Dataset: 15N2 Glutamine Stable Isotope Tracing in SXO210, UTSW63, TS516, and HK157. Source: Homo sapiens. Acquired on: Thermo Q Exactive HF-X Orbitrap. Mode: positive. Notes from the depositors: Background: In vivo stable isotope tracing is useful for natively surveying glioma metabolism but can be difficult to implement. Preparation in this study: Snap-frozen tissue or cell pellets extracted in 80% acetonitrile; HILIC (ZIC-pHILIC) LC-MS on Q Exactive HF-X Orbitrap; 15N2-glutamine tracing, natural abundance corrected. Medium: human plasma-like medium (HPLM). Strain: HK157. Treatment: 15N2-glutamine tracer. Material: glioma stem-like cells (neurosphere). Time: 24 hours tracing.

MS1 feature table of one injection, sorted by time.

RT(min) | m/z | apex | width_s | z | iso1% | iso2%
6.80 | 251.123 | 7.0e4 | 6 | - | - | -
6.80 | 103.039 | 6.9e4 | 8 | - | - | -
6.80 | 266.922 | 6.9e4 | 14 | - | - | -
6.80 | 308.849 | 4.2e4 | 8 | - | - | -
6.80 | 260.905 | 4.2e4 | 16 | - | - | -
6.80 | 356.855 | 4.1e4 | 20 | - | - | -
6.80 | 218.943 | 3.9e4 | 8 | - | - | -
6.80 | 226.987 | 3.6e4 | 13 | - | - | -
6.80 | 123.079 | 3.3e4 | 11 | - | - | -
6.80 | 419.314 | 2.8e4 | 80 | - | - | -
6.80 | 334.921 | 2.5e4 | 13 | - | - | -
6.80 | 346.978 | 2.4e4 | 6 | - | - | -
6.80 | 368.942 | 2.2e4 | 12 | - | - | -
6.80 | 467.100 | 2.0e4 | 15 | - | - | -
6.82 | 262.981 | 2.4e5 | 13 | - | - | -
6.82 | 124.024 | 7.8e4 | 19 | - | - | -
6.82 | 344.979 | 7.6e4 | 13 | - | - | -
6.82 | 102.034 | 6.7e4 | 9 | - | - | -
6.82 | 184.094 | 6.6e4 | 7 | - | - | -
6.82 | 332.893 | 5.7e4 | 8 | - | - | -
6.82 | 146.165 | 5.1e4 | 9 | - | - | -
6.82 | 318.946 | 4.8e4 | 15 | - | - | -
6.82 | 200.068 | 4.7e4 | 7 | - | - | -
6.82 | 89.107 | 4.3e4 | 27 | - | - | -
6.82 | 360.957 | 4.0e4 | 11 | - | - | -
6.82 | 250.948 | 3.7e4 | 14 | - | - | -
6.82 | 290.268 | 3.0e4 | 18 | - | - | -
6.82 | 105.995 | 2.8e4 | 16 | - | - | -
6.82 | 144.960 | 2.8e4 | 16 | - | - | -
6.82 | 268.863 | 2.7e4 | 20 | - | - | -
6.82 | 258.852 | 2.6e4 | 9 | - | - | -
6.82 | 72.044 | 2.6e4 | 12 | - | - | -
6.82 | 300.861 | 2.5e4 | 7 | - | - | -
6.82 | 114.092 | 2.3e4 | 9 | - | - | -
6.82 | 359.027 | 2.3e4 | 18 | - | - | -
6.82 | 164.066 | 2.2e4 | 13 | - | - | -
6.82 | 240.065 | 2.0e4 | 19 | - | - | -
6.84 | 163.109 | 7.0e4 | 7 | - | - | -
6.84 | 348.867 | 6.1e4 | 9 | - | - | -
6.84 | 201.071 | 6.1e4 | 16 | - | - | -
6.84 | 178.873 | 5.2e4 | 7 | - | - | -
6.84 | 274.909 | 4.4e4 | 9 | - | - | -
6.84 | 146.018 | 4.3e4 | 12 | - | - | -
6.84 | 196.952 | 3.8e4 | 14 | - | - | -
6.84 | 324.823 | 3.8e4 | 7 | - | - | -
6.84 | 322.831 | 3.7e4 | 6 | - | - | -
6.84 | 279.038 | 3.7e4 | 13 | - | - | -
6.84 | 340.881 | 3.7e4 | 12 | - | - | -
6.84 | 188.175 | 3.5e4 | 33 | - | - | -
6.84 | 364.841 | 3.2e4 | 25 | - | - | -
6.84 | 384.917 | 2.8e4 | 13 | - | - | -
6.84 | 224.087 | 2.7e4 | 7 | - | - | -
6.84 | 269.897 | 2.4e4 | 19 | - | - | -
6.84 | 340.797 | 2.4e4 | 11 | - | - | -
6.84 | 240.094 | 2.4e4 | 16 | - | - | -
6.84 | 123.084 | 2.4e4 | 14 | - | - | -
6.84 | 85.028 | 2.1e4 | 15 | - | - | -
6.84 | 249.001 | 2.1e4 | 8 | - | - | -
6.84 | 278.950 | 2.0e4 | 14 | - | - | -
6.86 | 247.003 | 1.5e5 | 23 | - | - | -
6.86 | 139.050 | 1.0e5 | 5 | - | - | -
6.86 | 186.995 | 9.1e4 | 15 | - | - | -
6.86 | 192.024 | 5.2e4 | 6 | - | - | -
6.86 | 89.079 | 2.1e4 | 25 | - | - | -
6.86 | 158.165 | 2.1e4 | 9 | - | - | -
6.88 | 146.117 | 2.4e5 | 7 | - | - | -
6.88 | 242.961 | 3.8e4 | 22 | - | - | -
6.88 | 118.065 | 3.6e4 | 21 | - | - | -
6.88 | 302.916 | 2.3e4 | 7 | - | - | -
6.88 | 144.895 | 2.1e4 | 15 | - | - | -
6.89 | 139.050 | 2.6e5 | 5 | - | - | -
6.89 | 226.044 | 1.3e5 | 8 | - | - | -
6.89 | 242.018 | 7.3e4 | 8 | - | - | -
6.89 | 264.000 | 3.3e4 | 8 | - | - | -
6.89 | 242.878 | 2.5e4 | 8 | - | - | -
6.91 | 136.075 | 2.4e5 | 9 | - | - | -
6.91 | 165.054 | 1.6e5 | 8 | - | - | -
6.91 | 147.998 | 5.2e4 | 6 | - | - | -
6.91 | 119.049 | 5.0e4 | 8 | - | - | -
6.91 | 147.044 | 4.8e4 | 8 | - | - | -
6.91 | 95.049 | 3.6e4 | 7 | - | - | -
6.91 | 201.927 | 2.4e4 | 7 | - | - | -
6.91 | 169.979 | 2.0e4 | 7 | - | - | -
6.93 | 123.044 | 8.7e4 | 9 | - | - | -
6.93 | 163.971 | 3.3e4 | 5 | - | - | -
6.93 | 185.953 | 3.1e4 | 6 | - | - | -
6.95 | 147.076 | 1.9e5 | 13 | - | - | -
6.95 | 188.091 | 4.6e4 | 8 | - | - | -
6.97 | 448.116 | 3.0e4 | 13 | - | - | -
6.99 | 103.086 | 2.2e4 | 9 | - | - | -
7.01 | 118.064 | 2.6e4 | 8 | - | - | -
7.03 | 263.060 | 2.3e4 | 29 | - | - | -
7.05 | 322.909 | 4.8e4 | 25 | - | - | -
7.07 | 274.273 | 2.6e4 | 11 | - | - | -
7.07 | 174.033 | 2.2e4 | 12 | - | - | -
7.09 | 194.102 | 5.9e4 | 8 | - | - | -
7.09 | 338.883 | 5.9e4 | 36 | - | - | -
7.09 | 194.048 | 2.6e4 | 15 | - | - | -
7.09 | 148.034 | 2.5e4 | 5 | - | - | -
7.11 | 214.947 | 1.0e5 | 6 | - | - | -
